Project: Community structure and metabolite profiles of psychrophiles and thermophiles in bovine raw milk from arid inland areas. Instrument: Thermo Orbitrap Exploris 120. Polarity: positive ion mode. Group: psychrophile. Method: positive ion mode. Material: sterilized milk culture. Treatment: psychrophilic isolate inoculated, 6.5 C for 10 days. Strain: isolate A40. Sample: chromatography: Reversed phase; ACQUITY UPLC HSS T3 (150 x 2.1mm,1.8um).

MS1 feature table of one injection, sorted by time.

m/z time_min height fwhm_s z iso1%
156.9663 1.40 2.5e5 142 - -
176.0137 1.41 9.7e4 165 - -
112.0181 1.42 2.3e5 5 - -
258.1703 1.45 3.5e5 4 1 15
441.3330 1.46 7.0e4 4 1 32
165.9830 1.46 6.5e4 163 - -
112.0185 1.49 2.1e5 2 - -
125.9864 1.49 1.7e5 129 - -
114.9672 1.50 5.2e4 33 - -
316.2124 1.51 5.0e4 11 - -
159.9651 1.52 1.1e5 137 - -
118.5278 1.52 9.6e4 87 - -
124.0871 1.54 1.4e5 40 - -
112.0181 1.56 2.0e5 3 1 7
102.0131 1.56 5.0e4 5 - -
114.0663 1.57 9.0e4 1 - -
239.1493 1.59 1.2e5 7 1 11
115.9643 1.60 1.5e5 9 - -
102.0130 1.60 4.2e4 1 - -
300.1995 1.61 6.2e4 36 - -
102.0131 1.62 5.0e4 4 - -
102.0131 1.68 4.5e4 2 - -
120.0237 1.71 1.3e5 39 - -
302.1967 1.73 4.3e4 7 - -
102.0131 1.76 4.4e4 5 - -
115.9642 1.77 1.5e5 8 - -
112.0181 1.81 1.8e5 21 - -
105.0700 1.81 4.2e4 8 - -
102.0131 1.82 4.9e4 7 - -
199.1570 1.83 3.9e4 7 - -
115.9643 1.87 1.4e5 8 - -
133.0862 1.91 4.2e4 5 - -
209.1387 1.92 3.3e5 8 1 12
293.1914 1.92 5.4e4 16 - -
254.1967 1.92 4.8e4 7 - -
585.3755 1.94 3.8e4 15 - -
231.1207 1.95 2.4e5 8 1 11
346.2230 1.95 6.1e4 8 - -
265.1965 2.00 2.4e5 13 2 34
115.9643 2.03 1.4e5 4 - -
102.0131 2.05 4.8e4 10 - -
115.9642 2.08 1.3e5 1 - -
162.9984 2.11 2.4e5 149 - -
167.9774 2.11 1.6e5 146 - -
102.0551 2.11 5.1e4 187 - -
115.9642 2.12 1.3e5 2 - -
126.9722 2.13 1.4e5 64 - -
115.9642 2.14 1.2e5 1 - -
112.0181 2.16 1.4e5 4 - -
115.9642 2.17 1.2e5 2 - -
279.1938 2.18 4.7e4 12 - -
114.9672 2.19 5.0e4 35 - -
102.0131 2.20 4.8e4 8 - -
112.0181 2.23 1.5e5 20 - -
115.9643 2.26 1.3e5 9 - -
102.0131 2.27 4.4e4 11 - -
124.0871 2.29 9.5e4 27 - -
316.2124 2.33 2.7e5 10 - -
115.9642 2.34 1.1e5 1 - -
283.1757 2.34 4.7e4 12 - -
317.2160 2.35 4.9e4 9 - -
115.9643 2.39 1.2e5 8 - -
120.0238 2.39 1.1e5 4 - -
102.0131 2.41 4.1e4 4 - -
209.1386 2.46 4.2e4 6 - -
390.2494 2.48 4.0e4 9 - -
115.9642 2.50 1.2e5 3 - -
120.0237 2.50 1.2e5 5 - -
102.0131 2.51 4.5e4 9 - -
120.0237 2.52 1.1e5 2 - -
115.9642 2.55 1.2e5 2 - -
118.5278 2.57 8.9e4 47 - -
120.0237 2.57 1.1e5 10 - -
115.9642 2.58 1.1e5 3 1 12
114.0914 2.61 2.3e5 2 - -
112.0181 2.62 1.4e5 7 - -
115.9642 2.64 1.0e5 5 - -
102.0131 2.68 4.4e4 30 - -
344.2073 2.72 5.5e4 12 - -
115.9643 2.73 1.0e5 6 1 10
120.0237 2.74 1.1e5 3 - -
120.0237 2.77 9.8e4 1 - -
120.0237 2.79 1.1e5 22 - -
139.9824 2.82 3.1e5 136 - -
115.9642 2.82 1.0e5 2 - -
115.9642 2.86 9.8e4 3 - -
124.0871 2.87 1.0e5 23 - -
115.9642 2.90 1.0e5 2 - -
114.9716 2.92 3.1e5 51 - -
124.0871 2.92 1.0e5 3 - -
253.1650 2.94 5.6e4 11 - -
115.9642 2.95 1.1e5 3 1 11
114.9657 2.95 4.5e4 16 - -
163.1331 2.96 5.1e4 168 - -
264.1886 2.97 7.3e4 14 - -
114.9642 2.98 4.6e4 1 - -
115.9642 2.99 1.0e5 2 - -
114.9672 3.00 4.3e4 13 - -
115.9642 3.03 9.7e4 3 - -
293.6932 3.06 8.1e4 16 - -
115.9642 3.09 9.9e4 3 - -
585.3756 3.12 6.2e4 18 1 44
293.1914 3.13 2.2e5 16 1 8
115.9643 3.13 1.0e5 5 - -
102.0914 3.14 4.3e4 11 - -
124.0871 3.15 1.1e5 12 - -
126.9721 3.16 9.9e4 4 - -
120.0237 3.16 9.1e4 26 - -
126.9721 3.18 9.0e4 1 - -
115.9642 3.20 9.1e4 2 - -
115.9642 3.22 8.2e4 1 - -
208.1336 3.24 7.6e4 35 - -
124.0871 3.25 1.5e5 7 - -
115.9642 3.26 1.1e5 6 - -
124.0870 3.29 1.5e5 2 - -
202.1805 3.30 2.0e5 6 1 12
243.1834 3.30 5.5e4 8 2 36
163.0392 3.31 4.1e4 6 - -
300.1992 3.32 1.5e5 12 - -
271.1782 3.34 1.6e5 5 2 37
126.9722 3.34 1.1e5 66 - -
327.2020 3.34 5.2e4 4 - -
768.5375 3.35 2.0e5 4 1 42
344.2285 3.35 1.0e5 4 - -
300.7008 3.35 6.8e4 8 - -
114.9673 3.35 4.2e4 53 - -
124.0871 3.35 1.9e5 6 - -
115.9642 3.35 1.0e5 3 - -
812.5638 3.35 4.2e4 3 - -
102.0916 3.35 3.9e4 9 - -
252.1599 3.36 6.4e4 24 - -
302.1966 3.36 6.1e4 5 - -
193.1386 3.36 5.1e4 4 - -
114.9643 3.36 4.7e4 60 - -
315.7062 3.37 1.0e5 5 - -
192.1386 3.37 6.6e4 23 - -
629.4015 3.37 8.0e4 4 1 40
281.1926 3.37 5.4e4 1 - -
258.1879 3.37 3.8e4 4 - -
190.9934 3.38 1.7e5 156 - -
287.2097 3.38 4.7e4 4 - -
315.2046 3.38 2.6e5 5 - -
128.9510 3.38 1.0e5 84 - -
113.0963 3.38 8.8e4 4 - -
115.9643 3.39 8.5e4 4 - -
126.0552 3.39 7.5e4 193 - -
102.0131 3.39 3.7e4 27 - -
246.8474 3.39 3.8e4 3 - -
340.7465 3.41 8.3e4 3 2 42
227.5001 3.41 2.1e5 3 3 46
245.1364 3.42 2.9e5 5 1 11
223.1544 3.42 2.7e5 5 1 12
115.9642 3.45 7.9e4 1 - -
270.8545 3.45 7.7e4 3 - -
280.8580 3.45 3.1e5 3 3 55
420.7833 3.46 1.9e5 3 2 52
293.1915 3.46 9.8e4 5 2 50
252.1668 3.46 4.0e4 3 - -
394.1350 3.46 8.2e4 30 - -
127.0392 3.47 1.5e5 92 - -
266.1826 3.47 6.6e4 3 3 58
124.0871 3.48 2.3e5 5 - -
376.1245 3.49 4.4e4 27 - -
115.9642 3.49 9.6e4 4 - -
868.5545 3.49 7.3e4 4 1 57
278.1861 3.50 9.3e4 4 2 44
375.7675 3.50 6.7e4 4 2 71
223.8224 3.50 4.7e4 4 - -
412.7677 3.50 1.4e5 3 2 75
261.5228 3.50 4.7e4 3 3 71
270.8545 3.51 3.2e5 3 3 52
428.7989 3.51 8.0e4 6 2 58
250.8474 3.51 6.3e4 4 - -
208.8125 3.51 3.8e4 3 - -
275.5142 3.52 3.3e5 3 3 55
405.7781 3.52 2.2e5 3 2 43
337.2180 3.52 1.0e5 3 2 40
280.1861 3.52 3.8e4 4 - -
286.2018 3.53 1.5e5 5 3 41
256.5135 3.53 4.8e4 3 - -
241.9224 3.53 7.4e4 6 - -
504.3490 3.54 3.0e5 10 - -
315.2047 3.54 2.1e5 3 2 43
256.1792 3.54 6.9e4 3 - -
337.5716 3.54 5.9e4 7 - -
272.1511 3.54 5.6e4 12 - -
125.9864 3.55 1.5e5 25 - -
124.0871 3.55 3.0e5 3 - -
272.1863 3.56 2.9e5 3 1 15
321.8932 3.56 6.9e4 6 3 58
115.9642 3.56 1.0e5 2 - -
456.7941 3.57 3.5e5 9 1 21
504.8508 3.57 1.8e5 7 2 41
241.6716 3.57 1.3e5 5 - -
124.0871 3.58 3.5e5 3 - -
253.4304 3.58 6.2e4 6 - -
285.5299 3.58 6.2e4 4 3 46
314.1968 3.58 5.4e4 3 - -
544.3507 3.59 6.3e4 8 1 50
275.1928 3.60 1.3e5 7 - -
369.9072 3.60 6.1e4 5 3 65
115.9642 3.60 9.0e4 2 - -
264.4370 3.61 1.6e5 9 - -
322.2126 3.61 1.4e5 3 - -
271.1966 3.61 9.9e4 3 2 39
643.4174 3.61 4.1e4 4 - -
388.2548 3.61 2.6e5 3 - -
457.2957 3.62 2.0e5 9 - -
527.8666 3.62 1.1e5 10 - -
371.2283 3.62 6.5e4 4 - -
222.1492 3.62 5.2e4 19 - -
277.9330 3.62 4.6e4 4 - -
436.1457 3.63 9.6e4 10 - -
366.5880 3.63 8.9e4 8 - -
171.0996 3.63 5.4e4 4 - -
275.4436 3.63 4.0e4 4 - -
223.4878 3.63 1.1e5 4 3 39
120.0237 3.63 8.0e4 22 - -
282.1915 3.63 4.0e4 5 - -
298.8615 3.64 1.8e5 3 3 41
275.5263 3.64 9.7e4 3 3 45
549.3782 3.64 7.4e4 5 - -
184.4857 3.64 5.6e4 6 - -
412.7856 3.64 5.2e4 3 - -
274.9421 3.64 3.0e5 9 - -
447.7887 3.64 1.3e5 3 2 48
576.3701 3.64 1.2e5 9 2 68
281.9400 3.64 6.5e4 7 - -
285.6978 3.64 5.8e4 4 - -
894.5700 3.64 5.3e4 3 1 41
544.8524 3.64 4.1e4 11 - -
478.8071 3.65 1.0e5 8 - -
115.9642 3.65 8.5e4 3 - -
302.1967 3.65 4.7e4 5 - -
548.3751 3.65 3.0e5 11 2 56
288.6887 3.65 2.7e5 8 - -
299.9461 3.65 1.8e5 8 - -
319.5405 3.65 1.4e5 8 3 75
635.3677 3.65 1.1e5 3 1 31
277.6820 3.65 8.7e4 5 - -
375.5850 3.65 4.8e4 7 - -
288.9395 3.66 1.8e5 7 2 18
301.7036 3.66 8.0e4 3 - -
274.1874 3.66 6.7e4 3 - -
264.6877 3.66 5.0e4 3 - -
193.1386 3.66 4.7e4 2 - -
285.9485 3.66 4.3e4 10 - -
598.3832 3.66 1.2e5 9 2 68
384.5826 3.66 1.2e5 9 3 109
338.2039 3.66 7.2e4 4 - -
208.8124 3.66 6.8e4 2 3 51
362.2421 3.66 5.3e4 3 - -
838.5432 3.66 4.7e4 2 1 72
365.9192 3.66 3.2e5 12 3 57
293.1913 3.66 1.5e5 2 2 38
340.2599 3.66 1.4e5 3 1 31
289.1905 3.66 6.9e4 6 - -
479.3085 3.66 5.4e4 8 - -
274.4382 3.67 4.8e4 3 - -
506.8018 3.68 4.2e4 3 2 72
215.1257 3.68 2.8e5 6 1 11
555.3646 3.68 1.5e5 2 1 28
338.5381 3.68 4.8e4 4 - -
926.5958 3.68 4.7e4 3 1 55
360.2387 3.69 2.5e5 3 1 24
399.2580 3.69 1.3e5 8 3 62
337.2179 3.69 1.2e5 2 2 36
169.0763 3.69 7.8e4 2 - -
561.3646 3.69 6.7e4 9 - -
318.8687 3.69 5.9e4 3 3 63
193.1437 3.69 5.8e4 8 - -
350.2075 3.69 4.9e4 4 - -
299.6953 3.69 2.2e5 8 - -
245.1363 3.70 6.4e4 6 - -
223.1544 3.70 1.5e5 6 - -
281.6881 3.70 1.1e5 8 - -
186.1492 3.70 5.1e4 3 - -
374.5790 3.71 2.2e5 7 3 68
446.2393 3.71 1.2e5 3 1 25
248.2224 3.71 1.1e5 3 - -
289.1628 3.71 1.0e5 4 - -
413.9334 3.71 3.8e4 9 3 82
328.2003 3.71 2.8e5 3 3 66
267.1806 3.71 2.2e5 4 - -
491.7967 3.71 1.4e5 3 2 54
643.4175 3.71 1.0e5 3 1 45
284.2072 3.71 4.1e4 4 - -
561.8665 3.72 5.7e4 4 - -
238.6624 3.72 4.2e4 11 - -
288.8578 3.72 3.8e4 2 - -
281.4368 3.72 2.6e5 7 - -
336.2098 3.72 5.3e4 4 - -
375.2487 3.73 8.2e4 8 - -
292.9450 3.73 7.4e4 11 - -
365.2125 3.73 7.3e4 4 2 59
281.1860 3.73 3.4e5 8 - -
358.2229 3.73 6.5e4 3 1 28
415.2546 3.73 6.0e4 3 - -
124.0871 3.74 3.4e5 6 - -
389.9233 3.74 1.5e5 11 - -
432.2810 3.74 3.3e5 4 1 22
584.8827 3.74 4.5e4 10 - -
689.5112 3.74 4.2e4 3 - -
284.5206 3.74 4.0e4 3 - -
583.8797 3.75 3.4e5 13 2 41
130.1592 3.75 1.7e5 20 1 10
562.3718 3.75 4.4e4 13 - -
603.3417 3.76 2.2e5 2 1 38
310.9528 3.76 4.8e4 7 - -
100.5100 3.76 2.2e5 8 - -
389.5890 3.77 3.2e5 11 - -
303.1993 3.77 1.5e5 11 2 36
699.4071 3.77 1.1e5 3 1 39
115.9643 3.77 8.6e4 35 - -
356.2074 3.77 1.2e5 2 2 54
303.4501 3.77 1.2e5 9 - -
711.4071 3.77 1.0e5 2 1 32
404.2643 3.77 8.3e4 5 - -
310.7017 3.77 5.4e4 7 - -
390.2576 3.77 4.3e4 5 - -
332.2004 3.78 1.6e5 2 3 51
743.4332 3.78 8.7e4 3 1 39
497.7969 3.78 6.7e4 3 2 72
291.1941 3.78 5.2e4 3 2 51
372.2206 3.79 2.4e5 3 2 44
605.3910 3.79 8.6e4 11 1 37
378.9137 3.79 4.4e4 3 - -
124.0871 3.79 3.4e5 3 - -
417.2322 3.79 8.8e4 4 1 22
307.2071 3.79 3.7e4 4 - -
154.0420 3.80 8.8e4 2 - -
317.4474 3.80 6.1e4 5 - -
346.8757 3.80 3.8e4 1 3 53
403.9299 3.80 8.7e4 9 - -
605.8928 3.80 6.2e4 10 - -
321.2030 3.81 5.4e4 9 2 62
342.8757 3.81 3.6e5 5 3 74
513.8098 3.81 2.0e5 5 2 55
271.0607 3.81 4.7e4 4 - -
317.1969 3.82 7.1e4 4 - -
278.2044 3.82 3.9e4 2 - -
476.3074 3.82 3.1e5 3 1 24
328.4543 3.82 9.7e4 6 - -
459.2811 3.82 5.7e4 3 - -
328.7050 3.82 4.9e4 6 - -
422.5934 3.82 3.8e4 4 - -
437.2686 3.83 7.7e4 6 - -
159.9652 3.83 5.3e4 27 - -
491.7968 3.83 4.4e4 3 - -
124.0871 3.83 3.3e5 2 - -
328.2023 3.83 1.9e5 4 3 46
378.5792 3.83 3.9e4 8 - -
460.2552 3.84 2.0e5 4 1 26
111.1170 3.84 1.7e5 2 - -
357.5514 3.84 9.1e4 4 3 69
535.8232 3.84 5.3e4 4 - -
996.6021 3.84 6.5e4 3 1 63
183.0920 3.84 4.4e4 3 - -
655.3991 3.85 5.7e4 8 2 86
124.0871 3.86 3.5e5 3 - -
358.2223 3.86 4.4e4 3 - -
640.3940 3.88 6.9e4 9 2 69
259.1521 3.89 1.8e5 7 1 14
170.1179 3.89 1.6e5 3 - -
188.1285 3.89 5.9e4 2 - -
210.1104 3.89 5.1e4 3 - -
520.8178 3.89 4.4e4 4 - -
520.3337 3.89 2.7e5 3 1 24
320.9515 3.89 1.1e5 7 - -
347.5477 3.89 8.9e4 4 3 56
212.1186 3.89 5.2e4 3 - -
267.1808 3.89 4.8e4 4 - -
437.6033 3.89 4.5e4 5 - -
320.7006 3.90 1.4e5 8 - -
237.1701 3.90 1.2e5 7 1 14
427.5995 3.90 5.1e4 8 3 50
503.3073 3.90 4.1e4 3 - -
372.2207 3.91 3.5e5 3 2 40
743.4331 3.91 5.5e4 6 - -
122.5353 3.91 3.9e4 2 - -
166.1440 3.92 1.9e5 2 1 9
194.1754 3.92 8.7e4 3 - -
124.0871 3.92 3.4e5 2 - -
453.3444 3.92 1.9e5 2 1 27
150.0269 3.92 3.8e4 49 - -
475.3263 3.93 1.6e5 2 1 27
346.2344 3.93 6.6e4 3 3 31
238.1079 3.93 1.0e5 2 - -
518.3462 3.93 6.1e4 3 2 65
220.0972 3.93 5.8e4 2 - -
260.0898 3.93 5.3e4 2 - -
345.8998 3.94 9.9e4 3 - -
427.2650 3.94 6.6e4 7 - -
564.3600 3.95 2.0e5 3 1 30
394.2336 3.95 8.3e4 2 2 43
350.2073 3.95 7.6e4 3 2 54
345.2408 3.95 5.9e4 3 3 58
258.0977 3.95 4.7e4 2 - -
331.2245 3.95 4.6e4 2 - -
460.2554 3.96 6.5e4 2 - -
